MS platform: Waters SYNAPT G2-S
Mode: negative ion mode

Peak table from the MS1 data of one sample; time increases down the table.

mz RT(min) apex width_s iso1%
198.0745 1.51 7.5e2 28 -
311.0492 1.51 6.8e2 28 -
222.0309 1.51 5.8e2 15 -
445.0692 1.51 5.8e2 20 -
351.1155 1.51 5.3e2 11 -
103.0557 1.51 5.2e2 19 -
813.0200 1.51 5.2e2 9 -
374.1570 1.51 4.5e2 15 -
284.0287 1.51 4.2e2 17 -
694.0371 1.51 4.0e2 28 -
753.0895 1.51 4.0e2 15 -
218.0665 1.51 3.5e2 22 -
663.0664 1.51 3.2e2 22 -
487.0964 1.51 1.9e2 11 -
674.0557 1.57 6.3e2 22 -
405.0521 1.57 3.7e2 13 -
303.0818 1.57 3.6e2 17 -
695.0324 1.57 3.0e2 19 -
345.1347 1.57 2.5e2 22 -
374.1505 1.57 2.4e2 15 -
447.1051 1.60 6.7e2 15 -
270.0954 1.60 6.7e2 13 -
1060.1493 1.60 4.5e2 17 -
817.0937 1.60 3.1e2 10 -
661.0669 1.60 3.1e2 21 -
703.0167 1.60 3.0e2 34 -
1082.1293 1.60 2.8e2 20 -
179.0461 1.60 2.8e2 13 -
75.0085 1.60 2.8e2 21 -
686.0371 1.60 2.5e2 17 -
612.4626 1.60 1.9e2 15 -
465.1328 1.60 1.9e2 13 -
385.0676 1.63 7.7e2 19 -
709.0319 1.63 6.2e2 26 -
673.0557 1.63 6.0e2 13 -
328.0582 1.63 5.3e2 32 -
73.0292 1.63 4.8e2 13 -
302.0339 1.63 4.3e2 9 -
496.1205 1.63 4.0e2 10 -
565.1379 1.63 3.2e2 26 -
612.0918 1.63 3.0e2 11 118
612.6619 1.63 1.4e2 15 -
696.0449 1.67 6.1e2 24 -
143.0463 1.67 5.2e2 24 -
418.0050 1.67 4.0e2 22 -
691.0505 1.67 4.0e2 24 -
612.3306 1.67 3.6e2 20 -
139.0007 1.67 2.9e2 13 -
780.1205 1.67 2.5e2 26 -
806.9995 1.70 4.6e2 24 -
140.0358 1.70 4.3e2 13 -
333.0313 1.70 3.9e2 26 -
785.0176 1.70 3.9e2 15 -
612.2130 1.70 3.2e2 13 -
671.5715 1.70 3.1e2 11 -
296.0615 1.70 3.0e2 15 -
833.0616 1.70 2.6e2 10 -
306.5664 1.70 2.6e2 22 -
254.0782 1.73 7.5e2 24 -
672.0546 1.73 7.0e2 24 -
612.2789 1.73 4.6e2 9 -
1199.1736 1.73 4.0e2 15 -
273.0900 1.73 3.6e2 19 -
290.0999 1.73 3.4e2 13 -
316.0580 1.73 3.4e2 38 -
675.0515 1.73 3.3e2 20 -
609.1257 1.73 3.2e2 17 -
742.0399 1.73 2.4e2 15 -
182.0430 1.73 2.3e2 24 -
652.5732 1.73 2.3e2 18 -
771.0377 1.73 2.0e2 13 -
130.0506 1.73 1.5e2 13 -
450.1712 1.79 6.1e2 13 -
668.1637 1.79 5.7e2 15 -
256.1164 1.79 5.6e2 13 -
669.0580 1.79 5.5e2 17 -
660.0817 1.79 4.8e2 22 -
682.0647 1.79 4.4e2 17 46
611.1029 1.79 4.2e2 24 -
612.4025 1.79 3.9e2 7 -
288.0666 1.79 3.3e2 22 -
659.9884 1.79 3.2e2 23 -
384.9836 1.79 2.8e2 15 -
770.0467 1.79 2.8e2 21 -
660.5586 1.79 2.6e2 15 -
333.0497 1.79 2.4e2 20 -
657.5501 1.79 2.4e2 13 -
192.0525 1.79 2.1e2 18 -
674.5834 1.82 4.0e2 11 -
747.0663 1.82 3.3e2 21 -
666.0939 1.82 3.2e2 22 -
263.0755 1.82 2.8e2 16 -
819.0229 1.82 2.6e2 12 -
328.0327 1.82 2.3e2 22 -
229.0129 1.82 2.2e2 13 -
797.0437 1.86 6.7e2 24 36
761.0491 1.86 3.6e2 14 -
386.0929 1.86 3.6e2 18 -
136.8625 1.86 3.5e2 16 -
735.0450 1.86 2.9e2 31 -
605.0718 1.86 2.8e2 22 -
444.0717 1.86 2.8e2 29 -
101.0246 1.86 2.7e2 22 -
751.0142 1.86 2.7e2 18 -
291.0895 1.86 2.4e2 22 -
539.1370 1.86 2.1e2 12 -
793.0263 1.86 2.0e2 13 -
171.0272 1.89 5.7e2 16 -
251.0998 1.89 4.4e2 14 -
603.0013 1.89 4.1e2 66 -
342.0721 1.89 3.7e2 16 -
712.0122 1.89 3.1e2 22 -
232.9974 1.89 3.1e2 25 -
666.0087 1.89 2.6e2 25 -
834.9968 1.89 2.1e2 14 -
96.9600 1.92 6.2e2 33 -
572.0768 1.92 6.2e2 36 -
367.1034 1.92 6.1e2 10 -
796.1798 1.92 5.0e2 22 77
718.0203 1.92 4.4e2 30 -
302.5321 1.92 4.0e2 55 -
811.1484 1.92 2.9e2 18 -
769.0312 1.92 1.8e2 12 -
455.0713 1.92 1.7e2 18 -
341.0777 1.94 4.5e2 36 -
748.0070 1.94 4.5e2 38 -
254.9162 1.94 1.8e2 10 -
174.9559 2.00 6.9e2 36 -
137.0359 2.00 4.7e2 16 -
697.0445 2.00 3.8e2 26 -
515.9896 2.00 3.3e2 19 -
840.1426 2.00 2.3e2 14 -
817.1560 2.03 6.5e2 16 43
563.0650 2.03 5.7e2 11 -
833.1243 2.03 3.8e2 12 -
505.0179 2.03 3.7e2 13 -
644.9868 2.03 3.4e2 14 -
676.9929 2.03 3.2e2 21 -
421.0700 2.03 2.5e2 9 -
473.0069 2.06 7.0e2 6 -
541.0673 2.06 6.7e2 13 23
483.0373 2.06 5.6e2 12 -
467.0672 2.06 5.5e2 7 -
463.0522 2.06 4.7e2 13 -
519.0861 2.06 3.8e2 9 -
726.0261 2.06 3.5e2 14 -
609.0034 2.06 3.2e2 20 -
609.0559 2.06 2.7e2 10 -
718.0282 2.06 2.4e2 9 -
651.0815 2.06 2.0e2 16 -
604.0687 2.09 7.2e2 16 -
250.0377 2.09 2.9e2 18 -
279.9949 2.09 2.8e2 19 -
609.0112 2.09 2.7e2 25 -
333.0535 2.09 2.6e2 10 -
483.0832 2.09 2.4e2 11 -
594.0603 2.09 2.4e2 21 -
229.0110 2.09 2.2e2 15 -
236.0188 2.12 2.6e2 23 -
168.0266 2.12 2.2e2 27 -
630.0665 2.12 1.6e2 14 -
254.9245 2.15 4.4e2 27 -
494.0446 2.15 4.3e2 27 -
248.9604 2.15 3.7e2 18 -
427.0269 2.15 3.1e2 12 -
786.0074 2.15 2.9e2 18 -
341.1084 2.15 2.2e2 17 -
186.9298 2.15 2.2e2 14 -
614.1367 2.15 1.8e2 14 -
112.9856 2.19 7.2e2 21 -
651.0344 2.19 1.9e2 22 -
180.0660 2.19 1.8e2 9 -
655.0128 2.21 4.7e2 40 -
130.9662 2.21 3.5e2 27 -
184.8766 2.21 3.0e2 19 -
626.0483 2.21 2.9e2 21 -
461.0052 2.21 2.4e2 12 -
393.0147 2.23 3.2e2 37 -
201.0381 2.23 3.1e2 26 -
654.1661 2.23 2.7e2 16 -
431.1381 2.23 2.2e2 24 -
281.1095 2.23 1.5e2 15 -
157.0119 2.25 3.9e2 18 -
748.0144 2.25 3.6e2 28 58
276.0845 2.25 3.0e2 9 -
357.0413 2.25 2.7e2 32 -
613.1310 2.25 2.6e2 11 -
679.0803 2.25 2.1e2 14 -
145.0619 2.25 2.0e2 25 -
186.9381 2.28 3.2e2 25 -
409.0048 2.30 3.8e2 10 -
378.0945 2.30 3.2e2 8 -
427.0223 2.30 3.1e2 31 -
777.0668 2.30 2.6e2 14 -
419.0224 2.30 2.0e2 11 -
767.0554 2.30 1.8e2 6 -
138.0562 2.33 7.1e2 10 -
533.1712 2.33 3.8e2 23 -
425.0919 2.33 3.8e2 22 -
368.9967 2.33 3.3e2 29 -
535.0395 2.33 3.0e2 12 -
502.9685 2.33 2.8e2 12 -
878.0907 2.33 2.4e2 13 -
934.0855 2.33 2.3e2 20 -
699.0613 2.36 6.2e2 22 -
905.1544 2.36 4.7e2 18 -
461.0680 2.36 4.7e2 20 -
352.0502 2.36 4.2e2 31 -
610.0478 2.36 4.1e2 14 -
358.9659 2.36 4.0e2 22 -
968.1575 2.36 3.8e2 16 -
687.0466 2.36 3.4e2 24 -
404.0502 2.36 3.3e2 19 -
402.9933 2.36 3.3e2 27 -
990.1316 2.36 3.2e2 18 -
983.1246 2.36 2.1e2 11 -
258.0559 2.36 2.1e2 17 -
356.9691 2.42 6.5e2 20 -
696.1304 2.42 6.3e2 21 -
631.0657 2.42 6.2e2 20 -
267.6583 2.42 6.1e2 13 -
177.0410 2.42 5.3e2 11 -
215.1034 2.42 3.8e2 13 -
593.0668 2.42 3.3e2 18 -
901.1727 2.42 3.1e2 11 -
715.0385 2.42 3.1e2 16 -
267.4636 2.42 2.9e2 16 -
149.0472 2.42 2.6e2 16 -
718.1143 2.42 2.4e2 16 -
878.1284 2.42 2.4e2 13 -
398.0334 2.42 1.9e2 25 -
108.0206 2.45 7.5e2 16 -
901.1131 2.45 6.4e2 18 -
877.0861 2.45 6.3e2 11 -
905.1478 2.45 6.0e2 11 -
704.1282 2.45 5.3e2 15 -
579.1133 2.45 5.2e2 18 -
653.1689 2.45 4.7e2 18 -
406.9901 2.45 4.4e2 26 -
624.0451 2.45 4.0e2 14 -
879.1307 2.45 3.9e2 18 -
409.9760 2.45 3.9e2 13 -
341.0065 2.45 3.9e2 17 -
249.0620 2.45 3.5e2 9 -
461.9745 2.45 2.8e2 16 -
670.1488 2.45 2.6e2 25 -
338.0450 2.45 2.6e2 23 -
267.5130 2.45 2.3e2 18 -
984.1735 2.45 2.2e2 20 -
134.0233 2.45 2.2e2 18 -
648.0320 2.45 1.8e2 36 -
267.5647 2.48 6.0e2 11 -
931.1529 2.48 5.9e2 20 -
878.1737 2.48 4.9e2 14 -
388.0373 2.48 4.3e2 22 -
379.0494 2.48 3.6e2 20 -
136.0276 2.48 3.4e2 18 -
1152.2588 2.48 3.0e2 8 -
368.0002 2.48 2.6e2 22 -
333.0559 2.48 2.4e2 21 -
676.0630 2.48 2.3e2 13 -
940.0879 2.48 2.2e2 20 -
413.0013 2.52 7.0e2 25 -
441.0883 2.52 5.6e2 22 -
616.1456 2.52 4.8e2 27 -
989.1154 2.52 2.8e2 23 -
436.1064 2.52 2.6e2 19 -
755.0792 2.52 2.4e2 22 -
145.0511 2.52 2.0e2 11 -
669.1454 2.55 7.5e2 20 -
740.1849 2.55 6.4e2 14 -
616.0944 2.55 6.4e2 9 -
465.0184 2.55 6.2e2 23 -
604.0786 2.55 5.3e2 16 -
588.1145 2.55 5.0e2 16 -
267.6489 2.55 4.0e2 22 -
636.1146 2.55 4.0e2 18 -
647.0303 2.55 3.6e2 18 -
444.1331 2.55 3.6e2 12 -
405.1134 2.55 3.4e2 23 -
870.1794 2.55 2.3e2 16 -
961.1356 2.55 2.1e2 14 -
640.1304 2.60 7.0e2 20 -
709.0796 2.60 6.4e2 20 -
409.0013 2.60 5.0e2 11 -
411.9944 2.60 4.6e2 20 -
283.0675 2.60 4.4e2 16 -
683.0775 2.60 4.1e2 25 -
364.9699 2.60 3.9e2 43 -
679.0400 2.60 3.8e2 20 -
323.0086 2.60 3.5e2 27 -
609.1802 2.60 2.5e2 14 -
380.0591 2.60 2.5e2 16 -
999.1389 2.60 1.9e2 22 -
761.0951 2.64 7.3e2 13 -
455.0169 2.64 6.5e2 8 -
762.1629 2.64 3.7e2 17 -
394.0961 2.64 3.3e2 21 -
447.0728 2.64 3.2e2 35 -
737.1326 2.64 3.1e2 22 -
461.0033 2.64 2.9e2 10 -
522.1192 2.64 1.8e2 10 -
698.0766 2.64 1.7e2 13 -
418.0565 2.67 4.3e2 12 -
607.0110 2.67 2.9e2 12 -
210.9491 2.67 2.6e2 39 -
206.9716 2.67 2.4e2 44 -
428.0568 2.69 6.0e2 8 -
340.0421 2.69 3.8e2 7 -
373.0987 2.69 3.1e2 11 -
379.0040 2.71 5.9e2 4 -
201.0380 2.71 5.4e2 8 -
533.1744 2.71 3.2e2 9 -
381.0018 2.71 3.0e2 8 -
218.9816 2.71 2.8e2 17 -
671.0681 2.71 2.3e2 6 -
408.1523 2.71 2.1e2 3 -
652.1701 2.71 1.5e2 9 -
221.0038 2.72 6.8e2 10 -
421.0960 2.72 4.5e2 3 -
676.0876 2.72 3.7e2 9 -
281.1075 2.72 3.3e2 8 -
632.0354 2.72 2.5e2 4 -
446.0419 2.72 2.5e2 11 -
131.0350 2.73 5.3e2 10 -
535.0354 2.73 3.5e2 16 -
482.0245 2.73 3.3e2 3 -
132.8680 2.73 3.2e2 5 -
316.9466 2.73 3.1e2 10 -
186.9394 2.73 2.9e2 14 -
326.9036 2.73 2.7e2 6 -
195.9133 2.73 1.6e2 7 -
224.0536 2.74 3.7e2 7 -
240.8701 2.74 3.1e2 2 -
146.9607 2.74 2.9e2 5 -
217.1100 2.74 2.8e2 7 -
718.0237 2.74 2.5e2 20 -
519.9830 2.74 2.5e2 4 -
466.0130 2.74 2.1e2 3 -
635.1224 2.75 5.4e2 3 -
150.9157 2.75 4.9e2 2 -
186.9291 2.75 3.7e2 23 -
384.0459 2.75 3.0e2 12 -
496.0781 2.75 2.9e2 13 -
288.9903 2.75 2.9e2 8 -
230.9582 2.75 2.5e2 4 -
443.0781 2.75 2.5e2 4 -
384.1181 2.75 2.3e2 3 -
190.9287 2.75 2.2e2 7 -
184.8758 2.75 2.2e2 16 -
581.1315 2.75 1.9e2 4 -
444.0250 2.75 1.8e2 6 -
182.9545 2.75 1.7e2 7 -
614.1449 2.75 1.6e2 4 -
504.0080 2.75 5.5e2 10 -
696.0441 2.75 4.1e2 5 -
336.0635 2.75 3.7e2 3 -
214.9873 2.75 3.1e2 8 -
679.0884 2.75 2.5e2 3 -
387.0367 2.75 2.4e2 4 -
571.9973 2.75 2.2e2 12 -
405.0952 2.75 2.0e2 4 -
546.1665 2.75 1.2e2 6 -
258.0554 2.75 6.7e2 12 -
260.0232 2.75 3.2e2 36 -
650.0392 2.75 3.1e2 11 -
379.0064 2.75 3.1e2 10 -
404.0119 2.75 2.9e2 5 -
292.9859 2.75 2.8e2 3 -
416.0533 2.75 2.7e2 10 -
636.1170 2.75 2.4e2 4 -
484.0387 2.75 2.3e2 9 -
337.0630 2.75 2.2e2 4 -
304.9128 2.75 1.7e2 5 -
687.0430 2.75 1.7e2 4 -
322.9123 2.75 1.6e2 7 -
175.0244 2.77 6.1e2 12 -
157.0122 2.77 5.0e2 13 -
150.0563 2.77 4.2e2 2 -
189.0533 2.77 2.5e2 3 -
356.9776 2.77 2.3e2 4 -
468.0265 2.77 1.8e2 7 -
425.9916 2.77 1.7e2 3 -
248.9600 2.78 7.1e2 11 -
113.0243 2.78 7.0e2 8 -
323.0258 2.78 2.9e2 10 -
558.0646 2.78 2.3e2 9 -
364.0418 2.78 2.2e2 12 -
632.0343 2.78 2.0e2 10 -
305.0535 2.79 5.3e2 7 -
254.9252 2.79 5.1e2 17 -
349.0717 2.79 5.0e2 15 -
634.1279 2.79 3.7e2 32 -
547.1188 2.79 3.6e2 4 -
655.0150 2.79 3.2e2 25 -
94.0301 2.79 3.1e2 4 -
243.8798 2.79 2.7e2 8 -
340.0765 2.79 2.6e2 11 -
511.0547 2.79 2.3e2 9 -
292.0405 2.79 2.2e2 4 -
